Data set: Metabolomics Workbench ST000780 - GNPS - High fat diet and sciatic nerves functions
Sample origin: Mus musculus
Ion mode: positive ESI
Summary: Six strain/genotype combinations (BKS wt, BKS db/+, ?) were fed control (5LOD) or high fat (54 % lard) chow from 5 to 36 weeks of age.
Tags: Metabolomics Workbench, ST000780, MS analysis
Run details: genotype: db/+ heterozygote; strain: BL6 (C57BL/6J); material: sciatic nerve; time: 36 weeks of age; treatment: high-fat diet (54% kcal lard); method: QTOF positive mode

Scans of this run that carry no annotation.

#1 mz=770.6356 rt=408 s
184.0732:11 185.0755:2 250.2529:3 262.2529:19 280.2635:2 328.3211:2 560.5399:6 572.5390:36 574.5560:4 590.5496:40 608.5596:4 629.5420:6 752.6021:100 760.5828:7 761.5859:16 762.5892:14 763.5957:5

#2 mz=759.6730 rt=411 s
125.0002:2 184.0735:100 185.0760:13 186.0786:3 339.2874:2 340.2935:2 481.3070:2 605.5513:4 727.5360:4 734.5804:1 735.5699:2 736.5624:2 741.6158:3 756.5701:1 757.1290:1 757.1870:1 757.5527:4 757.5966:1

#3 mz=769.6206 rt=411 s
184.0739:30 185.0769:3 627.5377:2 628.5374:33 760.5845:100 761.5893:93 762.5900:5

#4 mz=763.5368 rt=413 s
124.9994:3 184.0730:100 185.0759:45 186.0772:32 187.0800:4 566.5474:2 584.5605:4 746.6076:3 761.1420:5

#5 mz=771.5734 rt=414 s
184.0728:43 185.0760:4 262.2519:6 263.2561:4 561.5394:3 573.5402:14 574.5555:3 577.5164:4 590.5446:3 591.5527:19 599.4973:10 628.5358:5 629.5382:3 630.5424:21 723.4883:15 736.6073:5 753.6011:58 754.6215:3 760.5822:100 761.5875:7 762.5881:5 763.5970:4

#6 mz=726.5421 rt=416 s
95.0868:2 121.1015:3 135.1174:3 149.1328:2 247.2424:3 265.2527:5 290.2843:6 303.2687:4 308.2952:5 337.2742:40 338.2089:3 339.2889:100 388.2604:90 390.2771:23 444.2872:2 460.2816:4 462.2979:22 567.5125:2 585.5221:71 708.5313:11 724.2126:5 726.5389:57

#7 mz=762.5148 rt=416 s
86.0977:2 125.0001:5 184.0736:100 185.0765:53 186.0780:26 378.2777:4 385.2748:10 497.3431:2 621.5230:3 760.1419:12

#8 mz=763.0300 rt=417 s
86.0973:2 124.9997:4 184.0736:100 185.0764:31 186.0777:13 378.2780:2 385.2735:4 760.1443:2

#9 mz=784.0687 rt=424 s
146.9815:7 184.0730:100 185.0745:8 262.2514:6 578.5230:9 586.5492:9 599.4953:5 600.4991:15 600.5214:6 601.5090:6 604.5634:12 628.5491:4 724.4937:21 724.5261:5 725.4950:10 760.5682:4 761.5878:8 762.5853:4 763.5762:6 765.6302:10 766.6158:24 781.0955:5

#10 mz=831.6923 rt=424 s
184.0726:16 467.3602:2 603.5324:18 604.5300:1 633.6223:1 646.5797:2 648.5690:2 650.6349:1 651.6447:1 669.6561:1 732.5699:1 732.6205:1 744.5544:16 772.5571:3 773.5812:2 810.5843:1 813.6084:1 813.6868:4 831.6901:100

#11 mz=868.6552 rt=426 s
184.0735:11 397.3678:1 683.5959:19 810.5983:100

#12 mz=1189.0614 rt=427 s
289.1528:8 614.3317:5 760.5860:9 937.1065:8 937.6137:4 993.6493:7 1050.1949:6 1087.3369:7 1087.6725:7 1120.3632:24 1120.6963:34 1123.7296:6 1139.3712:4 1139.6980:5 1173.2611:9 1173.7576:6 1177.7142:8 1178.0486:10 1183.3833:88 1183.7209:100 1184.0538:7 1189.0513:6

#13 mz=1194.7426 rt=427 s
289.1511:10 614.3293:5 937.1086:8 993.6509:7 1050.1924:9 1050.6938:5 1087.3363:8 1087.6746:8 1120.3629:35 1120.6953:38 1123.7251:7 1139.3719:6 1139.7042:6 1173.2565:10 1173.7660:8 1177.7104:11 1178.0476:10 1183.3876:100 1183.7211:88 1184.0562:8 1189.0631:11 1189.3982:10

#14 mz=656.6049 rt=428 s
281.2480:4 341.3045:23 355.2845:16 621.5447:100 639.5557:9

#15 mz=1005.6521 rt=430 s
184.0729:8 786.5945:1 810.5972:14 811.5999:100

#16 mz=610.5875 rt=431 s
59.0640:40 252.2704:1 264.2696:8 282.2812:1 311.2573:2 312.2628:4 313.2624:2 337.2750:2 338.2781:4 339.2801:3 534.5222:6 552.5320:2 562.5546:1 574.5569:3 575.4927:11 592.5645:9 593.5001:4 608.6230:1 608.6727:1 610.5845:100

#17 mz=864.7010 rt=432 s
59.0638:2 184.0741:7 185.0792:1 262.0491:3 262.2511:1 264.2693:1 385.2722:2 392.2873:1 534.5281:3 552.5248:1 608.5612:1 626.5875:6 644.5876:1 679.5950:1 777.5576:4 782.5612:2 782.5873:1 788.6343:17 806.5678:8 806.6436:4 861.9297:1 864.6974:100

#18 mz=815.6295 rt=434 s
59.0637:2 184.0730:12 185.0760:2 186.0756:1 252.2688:1 264.2680:7 282.2795:1 339.2892:1 588.5673:4 600.5689:20 602.5857:2 618.5798:27 636.5857:5 728.5591:2 728.5837:1 755.4645:9 780.6319:81 794.6244:1 797.6549:1 797.6852:2 798.6376:57 815.6264:100

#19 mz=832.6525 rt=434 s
184.0737:13 647.5947:20 774.5975:100 832.6483:27

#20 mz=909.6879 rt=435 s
264.2679:8 614.6258:8 632.6327:22 650.6382:4 724.6307:1 794.6799:100 810.6151:2 811.6710:1 812.6970:33 812.7861:1 874.6371:4 892.6528:44

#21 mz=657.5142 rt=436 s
281.2499:2 282.2480:1 341.3062:11 342.3100:13 355.2843:8 356.2886:9 450.4287:8 527.4594:50 592.3781:2 621.5401:2 622.5468:100 639.5125:20 640.5156:1 640.5609:10 657.5225:12

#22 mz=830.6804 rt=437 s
59.0633:2 184.0737:11 185.0784:2 264.2723:1 340.2848:1 592.5768:1 632.6369:2 650.6087:1 650.6454:3 668.6561:4 729.5518:1 731.5493:1 731.5773:1 754.6168:6 770.4954:3 771.6025:3 771.6332:1 772.6094:29 775.5949:1 830.6789:100

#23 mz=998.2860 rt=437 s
221.0823:2 223.0655:1 266.9969:2 281.0496:6 295.1084:1 297.0801:1 299.0578:1 341.0154:5 355.0682:21 371.0997:23 415.0305:1 429.0880:14 445.1190:13 503.1053:8 519.1345:2 593.1475:1 728.5376:1 729.5444:1 947.2147:1 963.2493:11 963.3568:1 998.2863:100

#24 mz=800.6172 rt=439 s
184.0732:14 262.2520:2 263.2468:2 265.2715:1 313.2749:1 337.2747:8 339.2904:7 341.3047:10 600.5693:2 601.5725:3 602.5752:9 603.5331:22 604.5927:1 618.5818:1 619.5780:3 620.5889:11 621.5447:6 638.6051:3 740.4909:3 757.5140:2 782.6370:42 800.6172:100

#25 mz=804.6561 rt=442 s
184.0736:16 388.2605:7 389.3040:3 390.2762:2 415.3187:5 416.2917:1 417.3361:17 540.3402:1 663.5704:9 746.6031:100

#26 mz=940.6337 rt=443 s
184.0732:10 746.6043:100 940.6285:23

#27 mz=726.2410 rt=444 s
135.1177:2 247.2418:3 311.2588:2 337.2752:19 337.2975:2 339.2898:100 388.2615:58 390.2780:14 392.2923:5 409.3013:3 462.2888:14 462.3077:2 462.3298:2 546.5348:4 563.5357:3 585.4936:2 585.5237:56 587.5290:2 683.5032:2

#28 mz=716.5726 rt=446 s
135.1178:1 184.0729:2 265.2516:2 280.2993:4 293.2841:5 308.3009:1 327.2883:3 339.2900:100 378.2765:46 390.2743:2 434.3008:1 452.3155:2 462.2984:7 575.5389:32 698.5429:4

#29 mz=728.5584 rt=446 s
121.1013:2 135.1174:3 247.2421:2 265.2534:5 287.2732:2 292.3004:7 305.2846:6 308.2954:3 337.2742:30 338.2087:2 339.2887:100 390.2758:87 392.2920:16 446.3017:2 460.2816:2 462.2978:16 464.3132:5 569.5272:3 587.5372:64 710.5457:10 726.2177:5 728.5533:58

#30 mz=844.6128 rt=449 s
184.0725:4 339.2888:1 459.2178:1 628.5914:1 659.5956:100 665.6266:1 682.6328:1 741.4728:7 784.5167:32 786.6022:10 809.6575:3 827.6769:2 844.6027:81

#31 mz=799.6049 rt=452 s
184.0732:34 262.2531:19 263.2562:3 264.2690:2 584.5760:12 589.5752:3 600.5760:2 601.5756:13 602.5856:40 605.5480:2 618.5851:4 619.5826:21 620.5925:8 627.5286:5 637.5977:2 658.5787:8 751.5179:8 764.6387:100 781.6360:52 782.6475:82 788.6141:54 789.6163:3

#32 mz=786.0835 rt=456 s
86.0979:1 125.0006:2 184.0736:100 185.0765:2 264.2680:2 284.2949:1 587.5964:2 588.5692:4 601.5173:1 604.6010:3 605.6020:21 606.5892:7 622.6152:4 623.6147:26 624.6061:2 761.6422:2 767.6442:9 768.6311:13 782.5703:2 783.1438:2 783.5763:2 783.6307:4

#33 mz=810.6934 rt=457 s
146.9819:4 184.0735:3 262.2529:4 263.2559:4 264.2678:9 265.2719:8 266.2751:2 605.5474:9 610.5901:2 611.5932:3 612.5967:11 614.6133:2 627.5317:25 628.5998:5 629.6039:11 630.6079:34 648.6163:6 669.5802:2 751.5225:37 790.6494:2 792.6590:100 807.9993:2

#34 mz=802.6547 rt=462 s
184.0745:7 264.2693:7 265.2725:7 339.2893:14 341.3051:17 367.3215:3 592.5962:4 602.5842:4 603.5894:9 604.5959:29 605.5495:39 620.5967:5 621.5966:10 622.6068:47 623.5613:14 623.6164:4 639.6110:4 640.6216:46 759.5307:6 784.6558:100 785.6649:5 802.6560:89

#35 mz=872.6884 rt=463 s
184.0733:10 687.6282:100 813.6770:1 814.6333:72

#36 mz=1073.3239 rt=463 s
223.0629:12 281.0519:26 282.0628:12 297.0847:19 341.0210:25 355.0714:90 356.0708:47 356.0935:11 371.1003:100 372.1029:55 429.0836:36 429.1019:15 430.0857:59 445.1171:44 446.1178:22 503.1071:30 504.1145:31 520.1589:15 1022.2386:19 1038.2480:37 1038.2786:39 1038.3108:20

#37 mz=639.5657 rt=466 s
252.2686:4 253.2710:3 264.2678:18 265.2723:16 282.2761:3 283.2805:4 337.2755:7 338.2769:16 339.2811:25 340.2892:21 341.2940:16 342.2983:9 591.5895:9 602.5209:4 602.5579:2 603.5148:2 603.5881:29 604.5267:75 620.5895:1 621.5996:100 622.5380:20 639.5632:85

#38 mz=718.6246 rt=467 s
55.0542:4 83.0877:7 100.1116:80 184.0721:68 185.0788:9 239.2394:9 247.2449:5 265.2585:6 266.2628:5 339.2875:8 340.2822:16 341.3000:10 379.2690:17 392.2944:17 577.5173:100 577.5524:11 603.5261:45 683.5383:8

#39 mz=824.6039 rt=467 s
184.0725:97 264.2685:7 265.2698:6 626.6107:12 643.6155:7 644.6235:31 683.5947:100 806.6769:99 822.0003:5

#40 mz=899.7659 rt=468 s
184.0727:3 264.2680:6 420.3134:1 421.3151:1 480.3340:3 481.3401:2 590.5840:4 602.5847:23 604.6113:2 620.5944:40 638.5991:3 713.6507:1 714.6479:8 782.6497:100 800.6588:22 812.6633:1 839.6055:2 841.6488:24 899.7621:73

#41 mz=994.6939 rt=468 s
116.9673:2 134.9779:1 184.0719:3 195.0350:33 264.2702:1 590.5661:1 590.5971:1 602.5587:1 602.5921:2 604.6058:1 620.5873:3 620.6153:1 638.6136:1 782.6525:18 799.6713:1 800.6642:16 994.6827:100

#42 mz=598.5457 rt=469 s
225.2198:1 262.2523:2 299.2580:15 311.2564:5 313.2716:18 325.2722:19 327.2881:5 327.3044:1 339.2903:20 563.4999:100 581.5100:6 598.5370:24

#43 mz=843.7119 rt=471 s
264.2686:7 616.5998:5 628.6003:28 630.6158:3 646.6105:36 664.6223:5 783.4965:2 808.6621:100 826.6724:49 843.7153:2

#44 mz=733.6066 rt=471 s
184.0735:4 294.3163:2 295.3172:3 296.3223:3 307.2999:3 308.3000:6 309.3050:5 339.2887:42 340.2927:89 341.2955:86 342.2980:40 392.2913:17 393.2944:46 394.2974:46 395.3014:19 463.3027:4 464.3024:7 465.3062:5 590.5568:13 591.5633:14 592.5684:100 715.5739:8

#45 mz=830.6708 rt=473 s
184.0731:14 264.2666:3 265.2721:3 339.2915:2 340.2918:2 615.6137:2 630.6081:2 631.6157:4 632.6201:5 633.6246:7 649.6267:2 650.6323:5 667.6409:2 668.6474:4 687.6349:2 731.5728:10 770.5275:8 772.6163:100 795.6785:26 812.6790:12 813.6898:21 830.6701:55

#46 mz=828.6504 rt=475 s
184.0747:3 262.2546:2 263.2578:2 264.2696:11 265.2728:6 612.6060:2 613.6085:10 615.6233:2 628.5976:2 629.6028:3 630.6094:16 631.6199:35 646.6104:1 647.6158:3 648.6230:22 649.6292:7 666.6362:19 768.5181:3 792.6647:3 793.6717:100 810.6693:40 811.6818:60

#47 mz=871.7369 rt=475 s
184.0748:19 264.2708:1 604.6040:2 686.6151:1 766.6498:5 784.6637:3 795.6780:5 813.6815:100 836.6884:2 871.7360:36

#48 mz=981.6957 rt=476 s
184.0743:15 769.6590:1 787.6663:100 813.6808:2 981.6911:24

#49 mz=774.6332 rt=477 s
184.0741:24 185.0767:1 633.5789:18 774.6304:100

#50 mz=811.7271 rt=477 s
184.0739:2 252.2692:4 253.2728:2 264.2687:18 265.2723:14 282.2798:5 283.2833:3 600.6064:1 601.6093:6 612.6061:7 613.6085:30 614.6237:1 615.6246:7 630.6164:21 631.6173:71 648.6274:3 649.6298:13 791.1234:3 792.6676:3 793.6671:100 795.5159:3 809.0735:1

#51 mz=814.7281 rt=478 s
86.0985:3 125.0009:8 166.0636:1 184.0740:100 184.8511:1 184.9636:5 185.0768:37 252.2689:1 264.2693:7 265.2722:2 604.6000:3 613.6093:2 616.6019:15 618.6160:2 631.6192:1 632.6240:1 634.6122:18 652.6213:3 737.6013:2 796.6675:65 812.0715:12

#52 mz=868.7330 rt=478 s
59.0635:5 184.0731:1 264.2694:5 600.6078:1 612.6069:4 630.6168:17 648.6263:3 792.6688:38 810.6778:11 865.9543:2 868.7277:100

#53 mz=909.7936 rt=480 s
262.2526:3 264.2686:9 490.3595:3 491.3599:3 600.6078:1 612.6064:11 614.6251:1 630.6172:40 648.6257:7 792.6666:100 810.6799:48 849.6325:4 851.6816:2

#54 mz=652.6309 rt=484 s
245.2255:5 252.2650:4 263.2370:8 264.2684:17 265.2512:3 282.2875:3 285.2964:3 339.2886:8 353.2692:14 355.2828:68 379.2836:88 381.2989:38 407.3129:22 409.3329:4 547.4698:34 575.5002:53 603.5352:4 604.5933:6 616.6019:19 634.6199:100 635.5159:3 652.6379:58

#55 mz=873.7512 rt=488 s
184.0731:18 687.6295:2 688.6298:23 786.6807:1 814.6842:1 815.6978:100

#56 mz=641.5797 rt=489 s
264.2428:1 266.2543:1 267.2658:1 337.2726:4 338.2761:8 339.2829:16 340.2909:21 341.2970:26 342.3047:21 343.3102:12 344.3167:6 604.5375:5 605.5319:5 606.5416:100 624.5471:8 639.4962:1 641.5789:51

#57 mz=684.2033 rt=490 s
73.0494:1 147.0640:2 149.0460:1 207.0304:2 221.0841:4 267.0005:3 281.0530:4 295.1042:1 324.9892:1 341.0184:17 355.0706:12 359.0239:1 400.9816:2 415.0369:1 429.0894:27 489.0466:1 563.0801:2 684.1989:100

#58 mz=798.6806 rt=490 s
250.2532:1 252.2690:5 264.2679:23 282.2789:7 354.3732:3 444.3321:1 588.6063:6 600.6043:33 602.6203:7 616.6340:1 618.6134:75 636.6263:14 778.1595:2 780.6647:100 782.4982:2 796.1187:1 798.6757:22

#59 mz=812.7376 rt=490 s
184.0731:3 262.2532:1 263.2565:1 264.2672:2 266.2827:2 282.2789:2 284.2947:4 302.3041:2 614.6188:5 630.6112:1 631.6214:2 632.6314:61 650.6415:100 753.5908:2 794.6760:16

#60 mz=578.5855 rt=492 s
83.0869:1 266.2834:35 284.2928:4 312.3253:10 384.3819:1 558.7859:1 560.5742:35 578.5840:100
